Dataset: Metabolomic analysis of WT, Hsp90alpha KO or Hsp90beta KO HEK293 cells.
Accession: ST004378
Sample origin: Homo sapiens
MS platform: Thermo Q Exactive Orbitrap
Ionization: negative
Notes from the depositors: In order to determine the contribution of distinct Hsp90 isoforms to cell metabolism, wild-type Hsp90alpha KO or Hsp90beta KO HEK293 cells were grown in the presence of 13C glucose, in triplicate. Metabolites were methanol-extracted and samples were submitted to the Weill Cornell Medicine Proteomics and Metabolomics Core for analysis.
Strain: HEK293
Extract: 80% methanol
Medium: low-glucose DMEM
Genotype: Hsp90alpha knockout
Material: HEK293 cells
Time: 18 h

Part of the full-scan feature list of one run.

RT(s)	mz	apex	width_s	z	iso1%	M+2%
467	674.902	1.2e5	10	-	-	-
467	313.054	1.1e5	11	-	-	-
467	172.031	9.4e4	16	-	-	-
467	130.042	9.0e4	39	-	-	-
467	149.993	8.6e4	14	-	-	-
467	198.441	8.4e4	9	-	-	-
467	328.984	4.0e4	16	-	-	-
469	310.045	2.3e5	11	-	-	-
469	129.017	1.5e5	25	-	-	-
469	253.031	1.2e5	25	-	-	-
469	244.147	8.6e4	9	-	-	-
469	219.532	8.4e4	8	-	-	-
469	226.074	7.6e4	6	-	-	-
469	493.968	5.8e4	8	-	-	-
469	392.048	4.5e4	15	-	-	-
469	186.045	3.9e4	15	-	-	-
469	171.015	3.5e4	23	-	-	-
469	87.115	3.4e4	6	-	-	-
470	219.519	2.9e5	11	-	-	-
470	95.199	2.7e5	13	-	-	-
470	86.160	2.6e5	11	-	-	-
470	187.042	2.5e5	10	-	-	-
470	208.578	2.1e5	11	-	-	-
470	146.983	1.8e5	22	-	-	-
470	185.076	1.7e5	13	-	-	-
470	190.052	1.6e5	14	-	-	-
470	71.014	1.6e5	17	-	-	-
470	185.118	1.5e5	10	-	-	-
470	947.466	1.4e5	8	-	-	-
470	198.435	1.3e5	11	-	-	-
470	126.998	1.2e5	13	-	-	-
470	493.985	1.1e5	10	-	-	-
470	168.693	9.6e4	6	-	-	-
470	194.246	9.6e4	5	-	-	-
470	80.830	9.3e4	10	-	-	-
470	75.980	9.2e4	10	-	-	-
470	100.040	7.7e4	10	-	-	-
470	522.804	4.9e4	9	-	-	-
470	102.040	4.7e4	11	-	-	-
470	87.759	4.7e4	9	-	-	-
470	273.172	4.3e4	13	-	-	-
470	222.937	4.1e4	11	-	-	-
470	72.763	4.0e4	6	-	-	-
470	90.704	3.9e4	9	-	-	-
470	188.136	3.9e4	6	-	-	-
470	180.247	3.4e4	9	-	-	-
470	72.762	3.4e4	8	-	-	-
470	221.012	3.3e4	10	-	-	-
470	129.640	3.3e4	8	-	-	-
470	163.741	3.3e4	6	-	-	-
471	174.037	4.5e5	26	-	-	-
471	83.431	3.3e5	15	-	-	-
471	125.001	3.2e5	10	-	-	-
471	277.024	2.9e5	20	-	-	-
471	207.058	2.6e5	18	-	-	-
471	146.966	2.3e5	18	-	-	-
471	250.024	2.1e5	22	-	-	-
471	307.035	1.7e5	14	-	-	-
471	176.617	1.4e5	8	-	-	-
471	90.316	1.3e5	6	-	-	-
471	381.009	1.3e5	14	-	-	-
471	168.690	1.3e5	9	-	-	-
471	185.115	1.3e5	9	-	-	-
471	329.017	1.2e5	24	-	-	-
471	674.967	1.2e5	14	-	-	-
471	457.735	1.2e5	11	-	-	-
471	244.140	1.1e5	5	-	-	-
471	534.714	9.7e4	8	-	-	-
471	87.390	9.3e4	9	-	-	-
471	217.012	8.9e4	13	-	-	-
471	362.037	8.3e4	14	-	-	-
471	205.051	7.3e4	10	-	-	-
471	161.286	7.2e4	9	-	-	-
471	173.871	6.9e4	6	-	-	-
471	425.335	6.1e4	6	-	-	-
471	256.041	4.9e4	26	-	-	-
471	179.431	4.7e4	8	-	-	-
471	463.012	4.7e4	13	-	-	-
471	171.317	4.1e4	6	-	-	-
471	85.220	4.1e4	9	-	-	-
471	78.348	3.7e4	13	-	-	-
472	247.014	4.3e5	27	-	-	-
472	116.929	3.9e5	19	-	-	-
472	92.011	1.6e5	11	-	-	-
472	146.082	1.5e5	16	-	-	-
472	359.027	1.3e5	9	-	-	-
472	283.028	1.2e5	19	-	-	-
472	98.531	1.0e5	15	-	-	-
472	194.242	7.4e4	9	-	-	-
472	117.929	4.3e4	16	-	-	-
472	124.631	3.5e4	9	-	-	-
472	130.008	3.5e4	10	-	-	-
474	143.991	1.6e5	19	-	-	-
474	228.049	1.6e5	9	-	-	-
474	92.039	1.4e5	22	-	-	-
474	740.666	1.3e5	16	-	-	-
474	92.040	1.2e5	8	-	-	-
474	264.057	1.0e5	19	-	-	-
474	119.947	9.2e4	19	-	-	-
474	132.027	8.8e4	12	-	-	-
474	98.967	6.9e4	51	-	-	-
475	89.047	3.1e5	17	-	-	-
475	89.036	1.7e5	16	-	-	-
475	208.571	1.4e5	15	-	-	-
475	231.036	1.4e5	25	-	-	-
475	305.023	1.2e5	27	-	-	-
475	198.429	9.6e4	19	-	-	-
475	130.042	8.9e4	9	-	-	-
475	617.599	8.8e4	6	-	-	-
475	300.112	6.6e4	15	-	-	-
475	204.004	4.0e4	12	-	-	-
475	387.026	3.5e4	10	-	-	-
476	219.512	2.2e5	14	-	-	-
476	162.023	1.2e5	12	-	-	-
476	102.028	7.1e4	10	-	-	-
476	226.083	6.6e4	7	-	-	-
476	159.030	6.5e4	6	-	-	-
476	259.036	6.3e4	13	-	-	-
476	134.895	6.1e4	11	-	-	-
477	89.003	1.6e5	5	-	-	-
477	229.083	6.4e4	9	-	-	-
477	104.043	6.0e4	11	-	-	-
477	96.987	5.8e4	16	-	-	-
477	198.432	4.4e4	12	-	-	-
479	219.515	9.8e4	11	-	-	-
479	356.064	8.1e4	10	-	-	-
479	70.437	8.0e4	5	-	-	-
479	107.053	6.9e4	14	-	-	-
479	186.992	6.3e4	24	-	-	-
479	174.077	6.3e4	13	-	-	-
479	111.821	6.2e4	7	-	-	-
479	231.006	5.0e4	6	-	-	-
479	120.568	5.0e4	5	-	-	-
479	72.550	3.8e4	12	-	-	-
479	125.332	3.3e4	5	-	-	-
480	116.063	2.1e5	5	-	-	-
480	258.083	9.1e4	11	-	-	-
480	107.800	8.3e4	6	-	-	-
480	74.758	7.0e4	5	-	-	-
480	185.093	4.8e4	8	-	-	-
481	274.061	2.1e5	13	-	-	-
481	228.085	1.5e5	10	-	-	-
481	118.969	9.7e4	10	-	-	-
481	263.012	8.4e4	22	-	-	-
481	280.078	7.0e4	7	-	-	-
481	153.700	5.5e4	5	-	-	-
481	420.074	4.9e4	6	-	-	-
481	288.094	4.6e4	6	-	-	-
481	153.704	4.5e4	6	-	-	-
482	304.071	9.7e4	6	-	-	-
482	255.133	9.0e4	8	-	-	-
482	231.095	6.5e4	6	-	-	-
482	178.973	6.2e4	17	-	-	-
482	194.955	5.7e4	5	-	-	-
482	198.976	4.8e4	37	-	-	-
483	436.051	7.8e4	8	-	-	-
483	202.026	7.8e4	10	-	-	-
483	222.077	5.3e4	10	-	-	-
483	352.104	4.8e4	15	-	-	-
485	117.069	2.2e5	10	-	-	-
485	278.062	2.1e5	8	-	-	-
485	192.958	1.4e5	20	-	-	-
485	172.015	9.2e4	10	-	-	-
485	168.067	6.4e4	6	-	-	-
485	213.150	5.6e4	5	-	-	-
485	165.041	4.5e4	8	-	-	-
485	132.982	4.5e4	7	-	-	-
485	155.035	4.2e4	7	-	-	-
486	354.048	2.4e5	11	-	-	-
486	74.025	1.4e5	15	-	-	-
486	114.051	1.4e5	11	-	-	-
486	220.093	1.1e5	17	-	-	-
486	338.071	1.0e5	12	-	-	-
486	253.117	7.9e4	8	-	-	-
486	247.093	6.5e4	10	-	-	-
486	133.014	5.0e4	12	-	-	-
486	154.026	4.2e4	13	-	-	-
487	272.045	3.3e5	11	1	15	-
487	116.075	3.1e5	13	-	-	-
487	187.038	3.0e5	8	-	-	-
487	116.068	3.0e5	10	-	-	-
487	256.068	2.2e5	12	1	9	11
487	116.077	1.3e5	12	-	-	-
487	192.055	1.3e5	6	-	-	-
487	189.035	9.4e4	8	-	-	-
487	168.078	9.4e4	13	-	-	-
487	311.110	9.2e4	10	-	-	-
487	241.093	6.8e4	10	-	-	-
487	235.039	6.5e4	7	-	-	-
487	116.039	6.3e4	12	-	-	-
487	251.101	6.0e4	7	-	-	-
487	248.000	5.9e4	8	-	-	-
487	360.065	5.1e4	6	-	-	-
487	208.036	5.1e4	7	-	-	-
487	118.042	4.9e4	8	-	-	-
487	286.078	4.9e4	12	-	-	-
487	116.084	4.4e4	5	-	-	-
487	116.080	4.1e4	7	-	-	-
487	210.043	3.5e4	7	-	-	-
488	219.978	6.2e4	10	-	-	-
488	314.024	5.3e4	5	-	-	-
488	118.078	5.3e4	12	-	-	-
488	165.019	5.2e4	21	-	-	-
488	226.070	5.2e4	10	-	-	-
488	327.087	5.1e4	11	-	-	-
488	374.044	4.3e4	5	-	-	-
488	113.061	3.8e4	117	-	-	-
488	150.020	3.7e4	12	-	-	-
489	156.078	4.3e5	12	-	-	-
489	211.082	2.8e5	14	-	-	-
489	292.041	2.6e5	8	-	-	-
489	368.027	1.2e5	8	-	-	-
489	216.099	1.1e5	12	-	-	-
489	115.053	1.1e5	12	-	-	-
489	154.071	8.3e4	10	-	-	-
489	341.066	7.7e4	8	-	-	-
489	267.997	5.5e4	6	-	-	-
489	89.047	5.4e4	11	-	-	-
489	155.074	4.5e4	7	-	-	-
491	187.991	1.8e5	26	-	-	-
491	140.035	1.5e5	110	-	-	-
491	152.002	1.3e5	13	-	-	-
491	232.020	1.0e5	6	-	-	-
491	226.003	8.7e4	7	-	-	-
491	159.103	7.2e4	108	-	-	-
491	147.066	7.0e4	18	-	-	-
491	423.070	6.7e4	6	-	-	-
491	118.069	6.4e4	8	-	-	-
491	162.056	4.0e4	5	-	-	-
491	316.035	3.9e4	16	-	-	-
492	240.049	1.7e5	11	-	-	-
492	437.049	1.3e5	21	-	-	-
492	301.042	1.1e5	20	-	-	-
492	325.089	9.6e4	7	-	-	-
492	421.071	6.9e4	10	-	-	-
492	212.018	6.5e4	11	-	-	-
492	90.031	5.8e4	5	-	-	-
492	339.015	5.1e4	10	-	-	-
492	267.096	5.1e4	7	-	-	-
493	280.104	4.5e5	10	1	13	-
493	361.063	2.8e5	20	-	-	-
493	337.018	1.7e5	15	-	-	-
493	112.040	1.6e5	134	-	-	-
493	364.037	1.6e5	10	-	-	-
493	285.120	1.2e5	11	-	-	-
493	265.080	6.6e4	11	-	-	-
493	161.036	5.2e4	44	-	-	-
493	201.113	4.5e4	15	-	-	-
493	132.030	4.1e4	11	-	-	-
493	104.035	4.0e4	14	-	-	-
494	286.024	4.0e5	26	1	14	-
494	358.020	1.2e5	10	-	-	-
494	331.000	8.8e4	20	-	-	-
494	368.107	8.2e4	10	-	-	-
494	490.093	7.5e4	11	-	-	-
494	507.073	5.5e4	6	-	-	-
494	490.148	5.0e4	6	-	-	-
494	140.010	4.4e4	30	-	-	-
494	165.075	4.4e4	27	-	-	-
495	408.090	2.8e5	10	1	34	7
495	339.068	1.9e5	15	-	-	-
495	247.994	1.7e5	22	-	-	-
495	164.012	1.5e5	13	-	-	-
495	199.683	1.1e5	15	-	-	-
495	166.009	5.9e4	11	-	-	-
495	806.190	4.7e4	10	-	-	-
495	657.100	4.1e4	10	-	-	-
497	129.032	4.3e5	16	1	9	-
497	575.094	3.4e5	11	1	23	-
497	295.034	2.8e5	13	-	-	-
497	127.996	1.6e5	15	-	-	-
497	226.012	1.6e5	21	-	-	-
497	176.056	1.4e5	13	-	-	-
497	726.125	1.2e5	9	-	-	-
497	446.058	1.0e5	12	-	-	-
497	512.087	7.2e4	12	-	-	-
497	488.042	6.2e4	10	-	-	-
497	515.061	5.8e4	9	-	-	-
497	353.888	5.2e4	6	-	-	-
497	82.030	5.0e4	20	-	-	-
497	191.031	4.8e4	9	-	-	-
497	167.035	4.8e4	11	-	-	-
497	218.067	4.3e4	7	-	-	-
498	581.111	2.5e5	12	1	24	-
498	139.051	1.8e5	20	-	-	-
498	128.043	1.7e5	15	-	-	-
498	128.045	1.3e5	15	-	-	-
498	559.116	1.1e5	10	-	-	-
498	732.142	7.3e4	9	-	-	-
498	131.043	5.9e4	11	-	-	-
498	338.097	5.3e4	5	-	-	-
498	135.020	5.1e4	35	-	-	-
498	94.786	4.7e4	10	-	-	-
498	509.044	4.4e4	10	-	-	-
499	506.070	1.7e5	15	-	-	-
499	339.123	1.3e5	13	-	-	-
499	127.998	1.1e5	16	-	-	-
499	280.069	7.5e4	7	-	-	-
499	237.091	5.1e4	11	-	-	-
499	295.025	4.3e4	16	-	-	-
500	270.047	1.5e5	24	-	-	-
500	399.018	6.6e4	17	-	-	-
500	261.980	4.4e4	14	-	-	-
500	174.041	4.2e4	14	-	-	-
502	74.025	3.0e5	7	-	-	-
502	593.105	9.3e4	6	-	-	-
502	313.044	6.6e4	11	-	-	-
502	208.028	6.2e4	17	-	-	-
502	211.038	5.4e4	5	-	-	-
502	163.015	4.1e4	26	-	-	-
502	179.066	4.0e4	15	-	-	-
503	448.095	2.5e5	9	-	-	-
503	227.961	2.3e5	15	-	-	-
503	442.078	1.5e5	7	-	-	-
503	275.088	1.4e5	7	-	-	-
503	146.040	1.2e5	14	-	-	-
503	373.056	6.9e4	10	-	-	-
503	599.122	6.4e4	9	-	-	-
503	426.100	5.4e4	5	-	-	-
503	113.163	4.5e4	5	-	-	-
503	84.045	4.4e4	14	-	-	-
503	258.052	3.7e4	12	-	-	-
503	80.975	3.5e4	18	-	-	-
503	172.061	3.4e4	42	-	-	-
504	155.002	2.6e5	28	-	-	-
504	128.010	1.5e5	109	-	-	-
504	239.129	5.8e4	88	-	-	-
504	379.073	5.7e4	11	-	-	-
504	245.971	5.2e4	7	-	-	-
504	266.004	5.2e4	6	-	-	-
504	146.038	4.8e4	6	-	-	-
504	155.035	4.7e4	90	-	-	-
504	125.001	3.9e4	6	-	-	-
505	155.010	1.7e5	14	-	-	-
505	122.025	1.6e5	20	-	-	-
505	316.117	1.4e5	23	-	-	-
505	131.010	5.0e4	11	-	-	-
505	119.039	4.9e4	22	-	-	-
505	213.026	4.3e4	20	-	-	-
505	355.029	4.2e4	9	-	-	-
505	362.066	3.4e4	17	-	-	-
505	295.055	3.3e4	7	-	-	-
507	173.057	1.2e5	34	-	-	-
507	418.183	1.1e5	44	-	-	-
507	232.020	7.9e4	12	-	-	-
507	138.031	6.5e4	125	-	-	-
507	443.065	4.7e4	12	-	-	-
508	150.017	2.9e5	26	-	-	-
508	187.109	7.9e4	14	-	-	-
508	196.023	5.4e4	16	-	-	-
508	211.134	4.5e4	117	-	-	-
508	267.997	4.3e4	6	-	-	-
508	89.047	3.7e4	21	-	-	-
509	289.141	4.1e5	11	1	15	-
509	440.165	8.0e4	7	-	-	-
509	371.144	6.9e4	10	-	-	-
509	331.058	6.8e4	17	-	-	-
509	194.989	4.0e4	88	-	-	-
509	182.046	3.3e4	28	-	-	-
510	128.031	1.8e5	9	-	-	-
510	223.094	5.9e4	13	-	-	-
510	199.134	4.4e4	135	-	-	-
510	172.098	3.3e4	44	-	-	-
511	338.109	1.4e5	12	-	-	-
511	196.075	1.2e5	15	-	-	-
511	134.895	7.7e4	16	-	-	-
511	206.103	7.4e4	12	-	-	-
511	482.115	4.5e4	9	-	-	-
511	198.071	3.8e4	10	-	-	-
511	183.102	3.5e4	38	-	-	-
511	143.991	3.5e4	15	-	-	-
511	206.057	3.3e4	15	-	-	-
513	180.034	4.0e5	17	-	-	-
513	314.119	3.4e5	13	-	-	-
513	155.002	3.4e5	9	-	-	-
513	356.120	1.0e5	17	-	-	-
513	307.151	9.2e4	17	-	-	-
513	302.122	8.8e4	9	-	-	-
513	413.094	7.2e4	17	-	-	-
513	116.043	6.4e4	86	-	-	-
513	133.052	6.1e4	40	-	-	-
513	245.043	5.9e4	15	-	-	-
513	219.099	5.1e4	13	-	-	-
513	218.140	3.5e4	9	-	-	-
514	492.196	7.0e4	12	-	-	-
514	204.124	4.9e4	10	-	-	-
514	399.130	4.6e4	13	-	-	-
514	167.010	4.3e4	85	-	-	-
514	181.009	3.6e4	7	-	-	-
514	470.214	3.6e4	7	-	-	-
515	185.057	9.1e4	28	-	-	-
515	423.175	8.2e4	10	-	-	-
515	152.046	4.6e4	17	-	-	-
515	147.086	4.1e4	10	-	-	-
516	281.108	1.3e5	9	-	-	-
516	325.177	8.6e4	11	-	-	-
516	407.077	6.1e4	20	-	-	-
516	489.080	3.3e4	10	-	-	-
518	341.172	3.4e5	13	1	17	-
518	343.187	3.2e5	9	1	17	-
